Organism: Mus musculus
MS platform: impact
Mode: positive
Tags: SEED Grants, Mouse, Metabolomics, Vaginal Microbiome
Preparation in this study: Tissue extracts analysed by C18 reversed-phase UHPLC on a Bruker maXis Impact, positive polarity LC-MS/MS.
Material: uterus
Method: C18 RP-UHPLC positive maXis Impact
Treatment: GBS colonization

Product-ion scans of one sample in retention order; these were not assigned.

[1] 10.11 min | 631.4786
strong (>30%): 226.945 628.452 629.458 631.477
medium (5-30%): 158.962 277.210 293.204 315.184 319.219 337.266 628.739 629.075

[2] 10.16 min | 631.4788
strong (>30%): 629.459 631.478
medium (5-30%): 90.977 158.962 226.946 291.186 628.452 628.734 629.068 629.745
weak (<5%): 313.254 319.219 362.920 375.240 629.326

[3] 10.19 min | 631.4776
strong (>30%): 629.460 631.478
medium (5-30%): 158.962 226.946 319.218 628.741 629.071
weak (<5%): 90.975 291.186 293.204 313.266 375.247 376.253 628.424 628.461

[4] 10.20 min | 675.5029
strong (>30%): 673.491 675.505
medium (5-30%): 184.071 282.274 335.213 391.237 653.433 653.754 672.473 673.428
weak (<5%): 265.954 317.199 363.236 367.217 419.276 654.093 654.443 672.412

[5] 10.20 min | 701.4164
strong (>30%): 699.504 701.419
medium (5-30%): 184.070 226.946 631.478 697.788 698.116 698.481 698.554
weak (<5%): 146.980 158.959 359.214 362.920 363.247 417.228 495.432 517.414 632.479 641.398 682.774 699.248 699.374 699.778

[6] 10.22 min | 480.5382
strong (>30%): 480.541
weak (<5%): 142.119 311.285

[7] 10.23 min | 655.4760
strong (>30%): 653.430 653.763 655.478
medium (5-30%): 283.257 297.271 311.287 317.206 319.217 320.220 375.244
weak (<5%): 158.961 269.243 321.240 337.265 339.286 373.235 376.244 653.137 653.303

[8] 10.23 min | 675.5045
strong (>30%): 675.504
medium (5-30%): 184.069 282.271 335.209 391.236 653.426 653.760 672.375 672.475 673.489
weak (<5%): 315.190 333.189 334.195 654.106 654.142 654.429 654.468

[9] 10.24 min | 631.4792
strong (>30%): 631.478
medium (5-30%): 226.946 319.218 375.245 629.463
weak (<5%): 95.083 111.114 158.964 291.187 293.199 301.210 313.268 320.220 335.250 347.214 349.235 376.247 628.464 628.739 629.357 629.717

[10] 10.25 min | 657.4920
strong (>30%): 655.479 657.494
medium (5-30%): 283.256 319.219 375.246 653.760 654.099 654.435 654.770
weak (<5%): 284.260 297.270 311.290 320.228 321.237 337.269 339.286 376.248 638.746 654.593

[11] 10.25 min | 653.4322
strong (>30%): 653.430
medium (5-30%): 226.949 283.258 297.272 319.218 339.283 375.242
weak (<5%): 269.241 284.263 298.280 311.287 317.201 318.202 320.219 335.247 337.262 340.281

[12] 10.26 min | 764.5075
strong (>30%): 184.070 623.495 624.496
medium (5-30%): 164.005 239.232 625.497 760.827 761.161 761.487
weak (<5%): 81.070 91.053 95.084 109.099 120.964 147.116 159.113 185.073 199.143 226.947 282.280 313.265 354.277 621.484 624.379 624.421 626.509 631.480 709.509 719.450 761.551 761.831 762.463 764.502

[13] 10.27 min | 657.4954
strong (>30%): 655.479 657.495
medium (5-30%): 319.217 375.243 653.761 654.098 654.434
weak (<5%): 269.238 283.258 297.271 311.289 320.221 337.267 339.285 340.290 654.588 654.766

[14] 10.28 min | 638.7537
strong (>30%): 638.753
medium (5-30%): 226.948
weak (<5%): 158.961 283.258 317.200 635.400 635.503 636.388

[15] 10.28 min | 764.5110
strong (>30%): 623.492 624.494
medium (5-30%): 184.070 354.274 625.504 761.172 761.497 761.830
weak (<5%): 91.054 93.069 95.085 97.100 119.083 131.081 145.097 164.005 185.071 226.947 239.238 282.272 313.268 314.269 355.272 385.262 621.467 631.482 709.513 746.150 760.841 762.174 762.520

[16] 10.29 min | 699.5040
strong (>30%): 699.505
medium (5-30%): 146.979 158.961 184.069 226.947 387.244 443.271 631.480 632.480 697.481 697.795
weak (<5%): 313.267 359.209 495.431 517.414

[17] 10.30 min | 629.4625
strong (>30%): 629.464
medium (5-30%): 317.201
weak (<5%): 226.947 313.267 319.216 335.250 373.228 374.229 375.239 627.448

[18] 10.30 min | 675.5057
strong (>30%): 675.504
medium (5-30%): 335.213 391.238 673.488
weak (<5%): 129.986 184.069 265.956 333.198 336.218 341.296 392.248 653.421 653.769 654.097 654.432 672.361 672.481 672.678 672.767 673.107 673.395

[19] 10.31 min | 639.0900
strong (>30%): 639.089
weak (<5%): 226.952

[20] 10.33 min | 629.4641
strong (>30%): 629.464
medium (5-30%): 317.203 373.229
weak (<5%): 313.268 314.268 318.206 319.211 374.231 375.243 558.477 559.482

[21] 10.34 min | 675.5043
strong (>30%): 673.489 675.506
medium (5-30%): 184.071 335.215 391.237
weak (<5%): 265.955 333.198 334.203 336.216 341.294 389.223 392.242 653.430 653.766 654.103 671.922 672.454 672.785 673.111 673.384 673.772

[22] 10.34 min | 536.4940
strong (>30%): 262.248
medium (5-30%): 250.249 263.251 280.260
weak (<5%): 129.986 226.946 251.249 262.206 265.957 281.266 518.484 519.484 534.553

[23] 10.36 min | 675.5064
strong (>30%): 673.490 675.505
medium (5-30%): 184.069 333.196 335.212 341.300 391.239 672.779 673.108
weak (<5%): 226.947 265.955 336.212 389.228 660.909 671.920 672.186 672.420 672.472 673.776

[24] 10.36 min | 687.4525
strong (>30%): 687.455
medium (5-30%): 184.069 671.944 684.444 684.511 684.595 685.443 685.502
weak (<5%): 685.354

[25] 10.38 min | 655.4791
strong (>30%): 655.480
medium (5-30%): 317.203 373.228
weak (<5%): 269.238 283.258 297.273 311.292 318.207 319.215 339.281 340.283 374.231 375.240 653.434 653.762

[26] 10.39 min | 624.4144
strong (>30%): 622.017
medium (5-30%): 539.995 624.414
weak (<5%): 317.203 393.960 475.985 477.979 558.008

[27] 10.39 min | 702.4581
strong (>30%): 184.070 699.403 699.506 700.507 702.460
medium (5-30%): 146.979 158.960 226.946 359.212 415.234 698.975 700.406
weak (<5%): 362.920 391.238 430.912 495.429 641.394

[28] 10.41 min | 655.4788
strong (>30%): 655.479
medium (5-30%): 317.202 373.228
weak (<5%): 283.258 311.289 318.207 319.218 339.283 340.288 374.232 375.242 653.432 653.762

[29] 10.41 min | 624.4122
strong (>30%): 622.017
medium (5-30%): 539.997 624.413
weak (<5%): 475.986 477.979 558.005

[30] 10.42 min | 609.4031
strong (>30%): 609.403
weak (<5%): 129.986 277.212

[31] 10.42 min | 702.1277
strong (>30%): 184.070 226.946 699.503 700.509 702.127
medium (5-30%): 359.213 671.375 699.405 700.407
weak (<5%): 158.964 294.927 361.218 362.916 698.479 698.969 700.300

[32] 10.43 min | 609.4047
strong (>30%): 609.402
weak (<5%): 129.988 151.110 158.961 226.944 277.215 313.270 447.288 606.459 607.381

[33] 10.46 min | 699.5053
strong (>30%): 699.505
medium (5-30%): 359.214 415.239 697.117
weak (<5%): 226.945 341.296 342.312 360.219 416.238 696.770 697.460 697.801

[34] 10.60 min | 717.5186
strong (>30%): 717.518
medium (5-30%): 335.215 461.283 715.508
weak (<5%): 226.943 383.310 397.270 459.269 462.294 629.469 630.465

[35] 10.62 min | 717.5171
strong (>30%): 717.517
medium (5-30%): 335.214 461.282 715.504
weak (<5%): 226.947 333.199 336.217 383.304 397.270 577.393 629.468 630.467 692.122 692.459 692.793 714.471

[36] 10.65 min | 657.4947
strong (>30%): 657.497
medium (5-30%): 283.258 319.220 375.241 655.484
weak (<5%): 90.976 252.870 298.280 320.223 339.278 654.544 654.595 655.336

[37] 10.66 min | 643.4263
strong (>30%): 643.427
medium (5-30%): 641.472
weak (<5%): 226.952 641.428

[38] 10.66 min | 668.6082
strong (>30%): 283.259 311.290 668.612
medium (5-30%): 226.948 284.264 312.294 629.361 643.760
weak (<5%): 158.961 265.957 283.215 313.297 630.363 643.422 644.102

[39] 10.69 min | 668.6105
strong (>30%): 283.259 311.289 668.609
medium (5-30%): 158.962 226.948 284.261 312.291 643.426 643.760
weak (<5%): 313.295

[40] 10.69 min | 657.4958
strong (>30%): 657.498
medium (5-30%): 283.257 319.219 375.249 654.595 655.483
weak (<5%): 158.966 226.950 297.275 321.238 655.406
